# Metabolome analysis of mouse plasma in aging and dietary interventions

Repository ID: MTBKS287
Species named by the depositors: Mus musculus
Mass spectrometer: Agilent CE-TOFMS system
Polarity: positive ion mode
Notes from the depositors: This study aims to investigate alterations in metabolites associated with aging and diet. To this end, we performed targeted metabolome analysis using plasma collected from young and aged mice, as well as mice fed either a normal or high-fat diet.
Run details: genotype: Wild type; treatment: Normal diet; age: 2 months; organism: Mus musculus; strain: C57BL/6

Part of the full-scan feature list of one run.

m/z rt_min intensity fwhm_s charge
66.752 25.61 4.0e3 6 -
129.033 25.62 7.8e3 18 -
66.789 25.63 3.7e3 6 -
93.053 25.63 3.5e3 5 -
267.235 25.65 2.3e3 6 -
68.997 25.66 5.8e3 60 -
67.456 25.66 2.4e3 7 -
153.036 25.67 6.9e3 5 -
122.059 25.68 2.2e3 50 -
267.229 25.69 2.4e3 4 -
66.024 25.71 8.6e3 7 -
385.291 25.71 2.6e3 39 -
67.422 25.71 2.4e3 9 -
66.766 25.72 3.7e3 5 -
83.150 25.72 2.7e3 29 -
87.077 25.73 2.5e3 8 -
69.000 25.76 5.5e3 13 -
64.018 25.76 3.3e3 30 -
165.014 25.76 2.6e3 5 -
66.230 25.77 8.4e3 5 -
65.996 25.78 8.8e3 8 -
107.069 25.78 3.9e3 31 -
297.239 25.78 2.8e3 11 -
385.299 25.79 2.4e3 10 -
425.213 25.81 6.9e3 9 -
84.961 25.81 2.7e3 19 -
66.559 25.83 4.7e3 5 -
97.220 25.83 2.2e3 6 -
66.964 25.84 3.1e3 6 -
67.427 25.84 2.4e3 5 -
162.991 25.85 4.4e3 33 -
66.846 25.85 3.6e3 5 -
66.315 25.87 6.8e3 4 -
67.446 25.88 2.5e3 9 -
267.228 25.88 2.4e3 12 -
129.029 25.89 8.4e3 26 -
153.031 25.89 7.3e3 13 -
425.220 25.91 7.0e3 4 -
66.813 25.91 3.6e3 5 -
64.016 25.91 3.2e3 5 -
